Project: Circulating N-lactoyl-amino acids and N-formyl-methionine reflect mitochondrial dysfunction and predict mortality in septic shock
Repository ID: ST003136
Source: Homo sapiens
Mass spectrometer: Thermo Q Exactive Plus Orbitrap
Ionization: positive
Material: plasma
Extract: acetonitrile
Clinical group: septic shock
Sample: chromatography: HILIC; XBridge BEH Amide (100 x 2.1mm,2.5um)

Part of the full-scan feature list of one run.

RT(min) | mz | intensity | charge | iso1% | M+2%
5.43 | 316.785 | 2.7e5 | - | - | -
5.43 | 120.966 | 2.6e5 | - | - | -
5.43 | 204.042 | 2.0e5 | - | - | -
5.43 | 234.840 | 1.9e5 | - | - | -
5.43 | 370.754 | 1.5e5 | - | - | -
5.43 | 278.830 | 1.5e5 | - | - | -
5.43 | 232.073 | 1.4e5 | - | - | -
5.43 | 378.785 | 1.2e5 | - | - | -
5.43 | 157.046 | 1.1e5 | - | - | -
5.45 | 218.943 | 1.4e6 | - | - | -
5.45 | 218.993 | 1.1e6 | - | - | -
5.45 | 267.110 | 7.0e5 | - | - | -
5.45 | 112.896 | 6.9e5 | - | - | -
5.45 | 204.978 | 5.2e5 | - | - | -
5.45 | 191.982 | 4.6e5 | - | - | -
5.45 | 242.079 | 3.5e5 | - | - | -
5.45 | 184.073 | 3.2e5 | - | - | -
5.45 | 412.764 | 2.8e5 | - | - | -
5.45 | 474.764 | 2.1e5 | - | - | -
5.45 | 632.759 | 1.7e5 | - | - | -
5.45 | 572.741 | 1.5e5 | - | - | -
5.45 | 263.002 | 1.4e5 | - | - | -
5.45 | 414.762 | 1.4e5 | - | - | -
5.45 | 124.923 | 1.4e5 | - | - | -
5.45 | 264.928 | 1.0e5 | - | - | -
5.47 | 666.760 | 1.5e6 | 1 | 24 | 56
5.47 | 238.913 | 1.5e6 | - | - | -
5.47 | 724.801 | 1.3e6 | - | - | -
5.47 | 568.783 | 1.2e6 | - | - | -
5.47 | 140.936 | 1.2e6 | - | - | -
5.47 | 330.818 | 1.0e6 | - | - | -
5.47 | 628.803 | 1.0e6 | - | - | -
5.47 | 334.873 | 9.8e5 | 1 | 7 | 27
5.47 | 122.925 | 9.6e5 | - | - | -
5.47 | 180.871 | 9.4e5 | - | - | -
5.47 | 764.737 | 8.8e5 | - | - | -
5.47 | 318.878 | 8.7e5 | - | - | -
5.47 | 530.827 | 8.3e5 | - | - | -
5.47 | 166.951 | 8.2e5 | - | - | -
5.47 | 486.837 | 8.2e5 | - | - | -
5.47 | 472.785 | 7.6e5 | - | - | -
5.47 | 414.897 | 6.7e5 | - | - | -
5.47 | 532.844 | 6.7e5 | 1 | 10 | -
5.47 | 374.809 | 6.6e5 | - | - | -
5.47 | 256.982 | 6.4e5 | - | - | -
5.47 | 138.919 | 6.3e5 | - | - | -
5.47 | 726.802 | 6.1e5 | - | - | -
5.47 | 434.867 | 5.3e5 | - | - | -
5.47 | 570.781 | 5.1e5 | - | - | -
5.47 | 862.714 | 5.0e5 | - | - | -
5.47 | 584.814 | 4.9e5 | - | - | -
5.47 | 822.779 | 4.8e5 | - | - | -
5.47 | 194.905 | 4.8e5 | - | - | -
5.47 | 276.850 | 4.5e5 | - | - | -
5.47 | 630.803 | 4.4e5 | - | - | -
5.47 | 864.714 | 4.4e5 | - | - | -
5.47 | 214.084 | 4.4e5 | - | - | -
5.47 | 488.835 | 4.4e5 | - | - | -
5.47 | 220.901 | 4.3e5 | - | - | -
5.47 | 428.795 | 3.9e5 | - | - | -
5.47 | 630.781 | 3.8e5 | - | - | -
5.47 | 570.761 | 3.7e5 | - | - | -
5.47 | 766.735 | 3.6e5 | - | - | -
5.47 | 318.918 | 3.5e5 | - | - | -
5.47 | 84.911 | 3.4e5 | - | - | -
5.47 | 388.860 | 3.4e5 | - | - | -
5.47 | 668.736 | 3.4e5 | - | - | -
5.47 | 376.806 | 3.3e5 | - | - | -
5.47 | 274.910 | 3.2e5 | - | - | -
5.47 | 512.874 | 3.2e5 | - | - | -
5.47 | 513.053 | 3.1e5 | - | - | -
5.47 | 824.777 | 3.0e5 | - | - | -
5.47 | 532.825 | 3.0e5 | - | - | -
5.47 | 804.671 | 3.0e5 | - | - | -
5.47 | 586.812 | 2.9e5 | - | - | -
5.47 | 294.879 | 2.9e5 | - | - | -
5.47 | 220.941 | 2.9e5 | - | - | -
5.47 | 320.876 | 2.8e5 | - | - | -
5.47 | 532.807 | 2.8e5 | - | - | -
5.47 | 474.784 | 2.7e5 | - | - | -
5.47 | 376.825 | 2.6e5 | - | - | -
5.47 | 279.110 | 2.4e5 | - | - | -
5.47 | 474.802 | 2.4e5 | - | - | -
5.47 | 608.718 | 2.3e5 | - | - | -
5.47 | 138.933 | 2.2e5 | - | - | -
5.47 | 356.855 | 2.1e5 | - | - | -
5.47 | 114.893 | 1.9e5 | - | - | -
5.47 | 416.895 | 1.9e5 | - | - | -
5.47 | 526.772 | 1.9e5 | - | - | -
5.47 | 632.782 | 1.8e5 | - | - | -
5.47 | 362.904 | 1.8e5 | - | - | -
5.47 | 510.741 | 1.7e5 | - | - | -
5.47 | 168.949 | 1.6e5 | - | - | -
5.47 | 236.903 | 1.5e5 | - | - | -
5.47 | 454.832 | 1.3e5 | - | - | -
5.47 | 534.805 | 1.3e5 | - | - | -
5.47 | 624.749 | 1.3e5 | - | - | -
5.47 | 390.859 | 1.2e5 | - | - | -
5.47 | 572.780 | 1.1e5 | - | - | -
5.47 | 212.956 | 9.5e4 | - | - | -
5.47 | 512.739 | 9.0e4 | - | - | -
5.47 | 178.866 | 8.6e4 | - | - | -
5.47 | 610.717 | 8.1e4 | - | - | -
5.49 | 630.823 | 4.6e5 | - | - | -
5.49 | 265.035 | 4.0e5 | - | - | -
5.49 | 230.079 | 3.9e5 | - | - | -
5.49 | 960.691 | 2.9e5 | - | - | -
5.49 | 110.027 | 2.7e5 | - | - | -
5.49 | 185.939 | 2.7e5 | - | - | -
5.49 | 469.027 | 2.2e5 | - | - | -
5.49 | 432.851 | 1.9e5 | - | - | -
5.49 | 308.849 | 1.4e5 | - | - | -
5.49 | 403.930 | 1.3e5 | - | - | -
5.49 | 416.855 | 1.2e5 | - | - | -
5.49 | 83.222 | 1.2e5 | - | - | -
5.49 | 222.899 | 8.3e4 | - | - | -
5.51 | 655.851 | 1.4e6 | 1 | 15 | 39
5.51 | 207.978 | 1.2e6 | - | - | -
5.51 | 560.885 | 8.0e5 | - | - | -
5.51 | 658.861 | 6.6e5 | - | - | -
5.51 | 121.923 | 3.3e5 | - | - | -
5.51 | 562.883 | 2.8e5 | - | - | -
5.51 | 753.828 | 2.5e5 | - | - | -
5.51 | 695.785 | 2.3e5 | - | - | -
5.51 | 109.917 | 2.3e5 | - | - | -
5.51 | 657.829 | 2.2e5 | - | - | -
5.51 | 793.762 | 2.1e5 | - | - | -
5.51 | 597.809 | 1.7e5 | - | - | -
5.51 | 86.909 | 1.5e5 | - | - | -
5.51 | 891.739 | 1.3e5 | - | - | -
5.51 | 600.818 | 1.2e5 | - | - | -
5.51 | 234.937 | 1.0e5 | - | - | -
5.51 | 180.878 | 8.2e4 | - | - | -
5.53 | 221.933 | 1.3e6 | - | - | -
5.53 | 136.945 | 1.2e6 | - | - | -
5.53 | 268.952 | 9.9e5 | - | - | -
5.53 | 462.908 | 9.9e5 | - | - | -
5.53 | 401.856 | 9.9e5 | - | - | -
5.53 | 586.901 | 8.3e5 | - | - | -
5.53 | 589.911 | 8.0e5 | - | - | -
5.53 | 684.878 | 7.8e5 | - | - | -
5.53 | 294.968 | 7.4e5 | - | - | -
5.53 | 488.924 | 7.0e5 | - | - | -
5.53 | 298.990 | 6.9e5 | - | - | -
5.53 | 392.945 | 6.9e5 | - | - | -
5.53 | 322.920 | 6.8e5 | - | - | -
5.53 | 687.888 | 6.5e5 | - | - | -
5.53 | 491.934 | 6.4e5 | - | - | -
5.53 | 297.978 | 6.1e5 | - | - | -
5.53 | 395.955 | 5.7e5 | - | - | -
5.53 | 321.908 | 5.3e5 | - | - | -
5.53 | 396.967 | 5.1e5 | - | - | -
5.53 | 303.879 | 5.1e5 | - | - | -
5.53 | 224.943 | 4.9e5 | - | - | -
5.53 | 588.899 | 4.5e5 | - | - | -
5.53 | 499.833 | 4.5e5 | - | - | -
5.53 | 77.927 | 4.3e5 | - | - | -
5.53 | 169.963 | 3.5e5 | - | - | -
5.53 | 404.866 | 3.4e5 | - | - | -
5.53 | 403.853 | 3.4e5 | - | - | -
5.53 | 363.901 | 3.2e5 | - | - | -
5.53 | 136.993 | 3.1e5 | - | - | -
5.53 | 464.906 | 3.1e5 | - | - | -
5.53 | 686.879 | 3.0e5 | - | - | -
5.53 | 365.916 | 2.8e5 | - | - | -
5.53 | 493.932 | 2.7e5 | - | - | -
5.53 | 689.889 | 2.6e5 | - | - | -
5.53 | 223.931 | 2.3e5 | - | - | -
5.53 | 591.909 | 2.3e5 | - | - | -
5.53 | 98.926 | 2.2e5 | - | - | -
5.53 | 559.853 | 2.2e5 | - | - | -
5.53 | 149.993 | 2.1e5 | - | - | -
5.53 | 166.964 | 2.1e5 | - | - | -
5.53 | 209.976 | 2.0e5 | - | - | -
5.53 | 515.863 | 2.0e5 | - | - | -
5.53 | 306.888 | 1.9e5 | - | - | -
5.53 | 461.877 | 1.9e5 | - | - | -
5.53 | 345.946 | 1.9e5 | - | - | -
5.53 | 406.864 | 1.7e5 | - | - | -
5.53 | 79.990 | 1.6e5 | - | - | -
5.53 | 502.842 | 1.5e5 | - | - | -
5.53 | 403.835 | 1.5e5 | - | - | -
5.53 | 501.830 | 1.4e5 | - | - | -
5.53 | 359.845 | 1.4e5 | - | - | -
5.53 | 698.794 | 1.2e5 | - | - | -
5.53 | 697.785 | 1.2e5 | - | - | -
5.53 | 501.812 | 1.1e5 | - | - | -
5.53 | 123.920 | 1.0e5 | - | - | -
5.53 | 562.863 | 9.8e4 | - | - | -
5.53 | 256.300 | 9.7e4 | - | - | -
5.53 | 121.916 | 9.3e4 | - | - | -
5.53 | 176.953 | 8.4e4 | - | - | -
5.55 | 136.935 | 1.3e6 | - | - | -
5.55 | 338.002 | 1.3e6 | - | - | -
5.55 | 432.969 | 8.3e5 | - | - | -
5.55 | 536.896 | 6.7e5 | - | - | -
5.55 | 336.990 | 5.5e5 | - | - | -
5.55 | 136.933 | 5.4e5 | - | - | -
5.55 | 343.981 | 5.1e5 | - | - | -
5.55 | 538.875 | 4.2e5 | - | - | -
5.55 | 476.875 | 3.7e5 | - | - | -
5.55 | 162.022 | 3.2e5 | - | - | -
5.55 | 634.873 | 3.0e5 | - | - | -
5.55 | 307.041 | 2.8e5 | - | - | -
5.55 | 351.947 | 2.8e5 | - | - | -
5.55 | 136.931 | 2.5e5 | - | - | -
5.55 | 417.887 | 2.3e5 | - | - | -
5.55 | 538.894 | 1.9e5 | - | - | -
5.55 | 94.933 | 1.8e5 | - | - | -
5.55 | 441.957 | 1.5e5 | - | - | -
5.55 | 140.942 | 1.1e5 | - | - | -
5.55 | 478.873 | 1.1e5 | - | - | -
5.57 | 211.007 | 1.5e6 | - | - | -
5.57 | 245.944 | 1.3e6 | - | - | -
5.57 | 403.942 | 1.1e6 | - | - | -
5.57 | 133.074 | 7.9e5 | - | - | -
5.57 | 171.030 | 6.7e5 | - | - | -
5.57 | 501.919 | 4.6e5 | - | - | -
5.57 | 405.940 | 4.2e5 | - | - | -
5.57 | 530.946 | 4.1e5 | - | - | -
5.57 | 208.986 | 3.8e5 | - | - | -
5.57 | 343.921 | 3.6e5 | - | - | -
5.57 | 193.037 | 3.5e5 | - | - | -
5.57 | 154.020 | 3.5e5 | - | - | -
5.57 | 263.954 | 3.4e5 | - | - | -
5.57 | 247.942 | 3.4e5 | - | - | -
5.57 | 321.981 | 2.6e5 | - | - | -
5.57 | 345.900 | 2.5e5 | - | - | -
5.57 | 192.014 | 2.5e5 | - | - | -
5.57 | 599.896 | 2.4e5 | - | - | -
5.57 | 443.877 | 2.4e5 | - | - | -
5.57 | 189.978 | 2.3e5 | - | - | -
5.57 | 248.002 | 2.3e5 | - | - | -
5.57 | 284.025 | 2.1e5 | - | - | -
5.57 | 175.050 | 1.9e5 | - | - | -
5.57 | 359.937 | 1.9e5 | - | - | -
5.57 | 503.917 | 1.6e5 | - | - | -
5.57 | 155.041 | 1.6e5 | - | - | -
5.57 | 367.150 | 1.1e5 | - | - | -
5.59 | 279.051 | 5.7e5 | - | - | -
5.59 | 207.145 | 3.0e5 | - | - | -
5.61 | 203.139 | 1.3e6 | 1 | 12 | -
5.63 | 298.045 | 5.6e5 | - | - | -
5.63 | 208.118 | 5.3e5 | - | - | -
5.63 | 307.102 | 5.1e5 | - | - | -
5.63 | 326.030 | 3.7e5 | - | - | -
5.63 | 396.022 | 2.3e5 | - | - | -
5.63 | 305.900 | 1.4e5 | - | - | -
5.63 | 115.029 | 1.4e5 | - | - | -
5.63 | 272.977 | 1.3e5 | - | - | -
5.63 | 294.095 | 1.3e5 | - | - | -
5.63 | 332.050 | 1.1e5 | - | - | -
5.65 | 74.060 | 1.4e6 | - | - | -
5.65 | 361.173 | 1.4e6 | - | - | -
5.65 | 165.131 | 1.2e6 | 1 | 18 | -
5.65 | 379.286 | 7.6e5 | - | - | -
5.65 | 203.087 | 7.3e5 | - | - | -
5.65 | 288.074 | 4.7e5 | - | - | -
5.65 | 293.954 | 4.1e5 | - | - | -
5.65 | 376.787 | 3.1e5 | - | - | -
5.65 | 178.951 | 2.6e5 | - | - | -
5.65 | 118.061 | 2.6e5 | - | - | -
5.65 | 592.147 | 2.5e5 | 1 | 33 | -
5.65 | 201.066 | 2.2e5 | - | - | -
5.65 | 267.944 | 2.1e5 | - | - | -
5.65 | 391.931 | 1.9e5 | - | - | -
5.65 | 77.073 | 1.4e5 | - | - | -
5.65 | 126.022 | 1.2e5 | - | - | -
5.65 | 378.786 | 1.1e5 | - | - | -
5.65 | 370.753 | 1.0e5 | - | - | -
5.67 | 332.274 | 1.1e6 | - | - | -
5.67 | 233.933 | 9.4e5 | - | - | -
5.67 | 197.975 | 7.6e5 | - | - | -
5.67 | 554.191 | 5.8e5 | 1 | 31 | -
5.67 | 246.237 | 5.7e5 | - | - | -
5.67 | 341.330 | 3.2e5 | - | - | -
5.67 | 333.889 | 2.8e5 | - | - | -
5.67 | 392.967 | 2.4e5 | - | - | -
5.67 | 430.170 | 1.4e5 | - | - | -
5.67 | 175.108 | 1.3e5 | - | - | -
5.67 | 414.743 | 1.2e5 | - | - | -
5.67 | 125.071 | 1.0e5 | - | - | -
5.67 | 109.076 | 9.1e4 | - | - | -
5.67 | 123.055 | 8.6e4 | - | - | -
5.69 | 114.066 | 1.1e6 | - | - | -
5.69 | 163.110 | 1.1e6 | - | - | -
5.69 | 192.032 | 1.0e6 | - | - | -
5.69 | 323.217 | 9.7e5 | 1 | 14 | -
5.69 | 237.181 | 8.5e5 | - | - | -
5.69 | 172.166 | 7.0e5 | - | - | -
5.69 | 355.012 | 6.3e5 | - | - | -
5.69 | 118.086 | 4.3e5 | - | - | -
5.69 | 126.103 | 3.9e5 | - | - | -
5.69 | 206.048 | 3.6e5 | - | - | -
5.69 | 103.039 | 3.4e5 | - | - | -
5.69 | 152.141 | 3.1e5 | - | - | -
5.69 | 222.940 | 3.0e5 | - | - | -
5.69 | 146.027 | 2.9e5 | - | - | -
5.69 | 111.148 | 2.1e5 | - | - | -
5.69 | 124.087 | 2.0e5 | - | - | -
5.69 | 81.045 | 1.3e5 | - | - | -
5.69 | 115.087 | 1.1e5 | - | - | -
5.69 | 110.060 | 1.0e5 | - | - | -
5.71 | 132.102 | 1.2e6 | - | - | -
5.71 | 83.060 | 9.5e5 | - | - | -
5.71 | 144.102 | 9.5e5 | - | - | -
5.71 | 229.155 | 5.1e5 | - | - | -
5.71 | 160.133 | 4.2e5 | - | - | -
5.71 | 241.154 | 2.1e5 | - | - | -
5.71 | 204.123 | 1.3e5 | - | - | -
5.71 | 116.107 | 8.9e4 | - | - | -
5.72 | 151.048 | 1.5e6 | - | - | -
5.72 | 180.003 | 1.4e6 | - | - | -
5.72 | 146.926 | 1.1e6 | - | - | -
5.72 | 154.059 | 9.8e5 | - | - | -
5.72 | 122.964 | 5.7e5 | - | - | -
5.72 | 192.074 | 4.3e5 | - | - | -
5.72 | 274.910 | 4.0e5 | - | - | -
5.72 | 339.038 | 3.5e5 | - | - | -
5.74 | 275.154 | 1.4e6 | - | - | -
5.74 | 76.039 | 1.2e6 | - | - | -
5.74 | 135.977 | 9.7e5 | - | - | -
5.74 | 299.983 | 7.1e5 | - | - | -
5.74 | 78.046 | 7.0e5 | - | - | -
5.74 | 282.071 | 6.0e5 | - | - | -
5.74 | 136.048 | 5.4e5 | - | - | -
5.74 | 165.100 | 5.3e5 | - | - | -
5.74 | 348.100 | 4.7e5 | - | - | -
5.74 | 159.996 | 3.6e5 | - | - | -
5.74 | 410.038 | 3.4e5 | - | - | -
5.74 | 104.999 | 3.0e5 | - | - | -
5.74 | 301.990 | 2.5e5 | - | - | -
5.76 | 389.973 | 1.0e6 | - | - | -
5.76 | 328.035 | 9.1e5 | - | - | -
5.76 | 244.006 | 8.4e5 | - | - | -
5.76 | 309.977 | 8.1e5 | - | - | -
5.76 | 204.013 | 7.9e5 | - | - | -
5.76 | 225.157 | 6.2e5 | - | - | -
5.76 | 694.987 | 5.8e5 | - | - | -
5.76 | 391.980 | 5.4e5 | - | - | -
5.76 | 717.985 | 5.2e5 | - | - | -
5.76 | 555.986 | 4.8e5 | - | - | -
5.76 | 257.143 | 4.5e5 | - | - | -
5.76 | 347.963 | 3.6e5 | - | - | -
5.76 | 637.988 | 3.4e5 | - | - | -
5.76 | 430.104 | 3.1e5 | - | - | -
5.76 | 288.079 | 2.7e5 | - | - | -
5.76 | 574.044 | 2.6e5 | - | - | -
5.76 | 718.947 | 2.6e5 | - | - | -
5.78 | 612.021 | 1.5e6 | - | - | -
5.78 | 532.025 | 1.3e6 | - | - | -
5.78 | 368.019 | 1.1e6 | - | - | -
5.78 | 553.980 | 1.1e6 | - | - | -
5.78 | 181.037 | 1.1e6 | - | - | -
5.78 | 694.024 | 1.1e6 | - | - | -
5.78 | 471.976 | 1.0e6 | - | - | -
5.78 | 135.003 | 9.2e5 | - | - | -
5.78 | 298.025 | 8.7e5 | - | - | -
5.78 | 635.982 | 7.6e5 | - | - | -
5.78 | 612.984 | 7.2e5 | - | - | -
5.78 | 575.495 | 7.1e5 | - | - | -
5.78 | 534.493 | 6.9e5 | - | - | -
5.78 | 104.987 | 6.7e5 | - | - | -
5.78 | 614.028 | 6.3e5 | - | - | -
5.78 | 776.027 | 5.2e5 | - | - | -
5.78 | 128.957 | 4.9e5 | - | - | -
5.78 | 696.031 | 4.9e5 | - | - | -
5.78 | 858.029 | 4.7e5 | - | - | -
5.78 | 799.988 | 4.1e5 | - | - | -
5.78 | 636.945 | 4.1e5 | - | - | -
5.78 | 216.022 | 3.9e5 | - | - | -
5.78 | 473.983 | 3.8e5 | - | - | -
5.78 | 546.955 | 3.8e5 | - | - | -
5.78 | 380.027 | 3.6e5 | - | - | -
5.78 | 546.474 | 3.4e5 | - | - | -
5.78 | 778.032 | 3.4e5 | - | - | -
5.78 | 698.499 | 3.4e5 | - | - | -
5.78 | 776.990 | 3.3e5 | - | - | -
5.78 | 587.475 | 3.3e5 | - | - | -
5.78 | 301.035 | 3.0e5 | - | - | -
5.78 | 505.472 | 3.0e5 | - | - | -
5.78 | 727.938 | 2.7e5 | - | - | -
5.78 | 657.497 | 2.3e5 | - | - | -
5.80 | 772.997 | 1.0e6 | - | - | -
5.80 | 219.047 | 9.9e5 | - | - | -
5.80 | 621.473 | 6.5e5 | - | - | -
5.80 | 675.006 | 5.9e5 | - | - | -
5.80 | 593.002 | 5.9e5 | - | - | -
5.80 | 186.984 | 5.7e5 | - | - | -
5.80 | 691.495 | 5.4e5 | - | - | -
5.80 | 575.976 | 4.7e5 | - | - | -
5.80 | 244.954 | 4.3e5 | - | - | -
5.80 | 839.011 | 3.9e5 | - | - | -
5.80 | 937.003 | 3.7e5 | - | - | -
5.80 | 704.980 | 3.6e5 | - | - | -
5.80 | 867.480 | 3.0e5 | - | - | -
5.80 | 750.897 | 2.8e5 | - | - | -
5.80 | 534.975 | 2.7e5 | - | - | -
5.80 | 563.933 | 2.6e5 | - | - | -
5.80 | 710.961 | 2.3e5 | - | - | -
